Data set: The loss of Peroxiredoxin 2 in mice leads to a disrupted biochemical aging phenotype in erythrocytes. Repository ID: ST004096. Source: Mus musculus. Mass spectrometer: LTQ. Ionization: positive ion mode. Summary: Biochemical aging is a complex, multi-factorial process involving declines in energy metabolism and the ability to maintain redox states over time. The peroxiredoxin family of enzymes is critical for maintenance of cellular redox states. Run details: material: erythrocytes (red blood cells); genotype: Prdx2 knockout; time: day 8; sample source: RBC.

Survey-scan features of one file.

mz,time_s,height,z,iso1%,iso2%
405.6,374,2.8e4,-,-,-
239.1,374,2.6e4,-,-,-
543.5,374,2.2e4,-,-,-
456.1,374,2.2e4,-,-,-
252.2,374,2.2e4,-,-,-
621.7,374,1.3e4,-,-,-
371.3,374,1.2e4,-,-,-
934.6,374,1.0e4,-,-,-
835.0,374,8.4e4,-,-,-
835.7,374,5.9e4,-,-,-
479.2,374,5.9e4,-,-,-
440.2,374,5.2e4,-,-,-
427.2,374,3.9e4,-,-,-
861.0,374,3.8e4,1,79,-
295.1,374,3.1e4,-,-,-
340.4,374,2.8e4,-,-,-
256.0,374,2.6e4,-,-,-
252.9,374,2.4e4,-,-,-
866.1,374,2.3e4,-,-,-
366.4,374,2.1e4,-,-,-
613.3,374,2.0e4,-,-,-
265.1,374,1.9e4,-,-,-
586.3,374,1.6e4,-,-,-
815.5,374,1.5e4,-,-,-
831.7,375,8.2e4,-,-,-
833.0,375,7.7e4,-,-,-
436.8,375,7.3e4,-,-,-
863.8,375,4.9e4,-,-,-
384.3,375,4.5e4,-,-,-
450.2,375,4.4e4,1,44,-
872.1,375,3.7e4,-,-,-
894.3,375,2.6e4,-,-,-
837.2,375,2.3e4,-,-,-
793.8,375,2.2e4,-,-,-
291.1,375,1.8e4,-,-,-
264.0,375,1.7e4,-,-,-
511.6,375,1.7e4,-,-,-
846.9,375,1.4e4,-,-,-
302.8,375,6.3e4,-,-,-
874.5,375,4.8e4,-,-,-
392.2,375,4.3e4,-,-,-
519.3,375,4.0e4,-,-,-
449.4,375,3.6e4,-,-,-
742.4,375,3.3e4,-,-,-
301.3,375,2.9e4,-,-,-
533.3,375,2.7e4,-,-,-
305.9,375,2.7e4,-,-,-
820.1,375,2.7e4,-,-,-
778.3,375,2.4e4,-,-,-
912.5,375,2.1e4,-,-,-
459.3,375,2.0e4,-,-,-
469.2,375,1.9e4,-,-,-
275.1,375,1.9e4,-,-,-
374.3,375,1.9e4,-,-,-
522.2,375,1.6e4,-,-,-
471.3,375,1.3e4,-,-,-
825.5,376,8.1e4,-,-,-
179.1,376,7.1e4,-,-,-
477.9,376,6.6e4,-,-,-
439.0,376,6.4e4,-,-,-
862.9,376,4.6e4,-,-,-
796.5,376,4.4e4,1,71,-
437.4,376,3.9e4,-,-,-
772.5,376,3.6e4,-,-,-
849.5,376,3.2e4,-,-,-
428.2,376,3.0e4,-,-,-
872.6,376,2.9e4,-,-,-
792.0,376,2.8e4,-,-,-
813.6,376,2.8e4,-,-,-
318.1,376,2.5e4,-,-,-
548.4,376,1.8e4,-,-,-
261.1,376,1.7e4,-,-,-
474.1,376,1.6e4,-,-,-
880.6,376,1.6e4,-,-,-
685.2,376,1.6e4,-,-,-
460.3,376,1.5e4,-,-,-
916.4,376,1.4e4,1,84,-
758.4,376,1.4e4,-,-,-
663.5,376,9.6e3,-,-,-
425.2,376,8.1e4,-,-,-
851.8,376,7.6e4,-,-,-
401.4,376,7.4e4,-,-,-
824.1,376,5.9e4,-,-,-
850.5,376,5.6e4,-,-,-
375.3,376,5.5e4,-,-,-
533.7,376,4.1e4,-,-,-
447.3,376,4.1e4,-,-,-
780.5,376,3.6e4,-,-,-
268.2,376,3.4e4,-,-,-
861.4,376,3.4e4,-,-,-
781.4,376,3.2e4,-,-,-
841.0,376,3.1e4,-,-,-
235.1,376,3.1e4,-,-,-
904.3,376,3.0e4,-,-,-
891.4,376,3.0e4,-,-,-
696.2,376,2.9e4,-,-,-
362.2,376,2.9e4,-,-,-
741.2,376,2.7e4,-,-,-
406.1,376,2.5e4,-,-,-
453.2,376,2.5e4,-,-,-
415.6,376,2.5e4,-,-,-
266.3,376,2.3e4,-,-,-
281.1,376,2.0e4,-,-,-
878.6,376,1.8e4,-,-,-
532.4,376,1.8e4,-,-,-
921.0,376,1.8e4,-,-,-
518.4,376,1.3e4,-,-,-
738.0,376,1.2e4,-,-,-
902.2,376,1.1e4,-,-,-
591.8,376,1.1e4,-,-,-
433.2,376,7.8e4,-,-,-
864.7,376,2.5e4,-,-,-
468.2,376,2.5e4,-,-,-
754.5,376,2.5e4,-,-,-
490.5,376,1.9e4,-,-,-
320.0,376,1.9e4,-,-,-
277.3,376,1.9e4,-,-,-
327.8,376,1.5e4,-,-,-
320.9,377,3.4e4,-,-,-
269.2,377,3.0e4,-,-,-
332.9,377,2.9e4,-,-,-
251.1,377,2.8e4,-,-,-
528.2,377,2.8e4,-,-,-
463.9,377,2.8e4,-,-,-
332.0,377,2.6e4,-,-,-
523.8,377,2.3e4,-,-,-
848.1,377,2.3e4,-,-,-
226.3,377,2.2e4,-,-,-
158.2,377,2.1e4,-,-,-
363.0,377,2.1e4,-,-,-
308.1,377,2.0e4,-,-,-
492.1,377,1.6e4,-,-,-
517.8,377,1.6e4,-,-,-
844.5,377,1.4e4,-,-,-
498.9,377,1.2e4,-,-,-
488.3,377,1.1e4,-,-,-
589.9,377,1.0e4,-,-,-
761.5,377,9.9e3,-,-,-
234.1,377,5.8e4,-,-,-
409.3,377,4.5e4,-,-,-
312.9,377,3.8e4,-,-,-
323.2,377,3.7e4,-,-,-
213.0,377,3.6e4,-,-,-
318.7,377,2.8e4,-,-,-
237.1,377,2.7e4,-,-,-
296.1,377,2.7e4,-,-,-
361.4,377,2.4e4,-,-,-
841.8,377,2.3e4,-,-,-
550.5,377,1.3e4,-,-,-
502.1,377,1.2e4,-,-,-
499.3,377,1.0e4,-,-,-
903.8,378,2.9e4,-,-,-
289.1,378,2.3e4,-,-,-
314.2,378,2.7e4,-,-,-
813.2,378,2.4e4,-,-,-
322.6,378,2.2e4,-,-,-
221.0,378,2.1e4,-,-,-
311.9,378,1.9e4,-,-,-
371.5,378,1.7e4,-,-,-
321.6,378,1.7e4,-,-,-
290.1,378,1.7e4,-,-,-
203.0,378,8.6e4,-,-,-
174.1,378,7.7e4,-,-,-
232.1,378,2.9e4,-,-,-
293.0,378,2.4e4,-,-,-
322.0,378,2.4e4,-,-,-
228.1,378,2.4e4,-,-,-
326.3,378,2.2e4,-,-,-
346.2,378,1.5e4,-,-,-
375.7,379,1.6e4,-,-,-
578.0,379,1.4e4,-,-,-
233.2,379,3.0e4,-,-,-
247.1,379,2.3e4,-,-,-
366.9,379,1.9e4,-,-,-
282.1,379,1.6e4,-,-,-
305.1,379,1.5e4,-,-,-
215.1,380,2.5e4,-,-,-
254.1,380,2.2e4,-,-,-
400.4,380,1.5e4,-,-,-
416.5,380,1.1e4,-,-,-
806.6,380,3.5e4,1,50,-
412.9,380,3.3e4,-,-,-
231.1,380,3.1e4,-,-,-
288.1,380,2.2e4,-,-,-
453.1,380,1.8e4,-,-,-
276.0,380,1.7e4,-,-,-
171.2,380,6.2e4,-,-,-
114.2,380,5.6e4,-,-,-
100.2,380,3.3e4,-,-,-
287.1,380,2.5e4,-,-,-
344.0,380,1.9e4,-,-,-
363.7,380,1.6e4,-,-,-
454.8,380,1.0e4,-,-,-
186.1,381,7.1e4,-,-,-
246.0,381,6.8e4,-,-,-
220.0,381,3.7e4,-,-,-
257.1,381,3.2e4,-,-,-
314.0,381,1.9e4,-,-,-
277.1,381,1.7e4,-,-,-
497.0,381,1.0e4,-,-,-
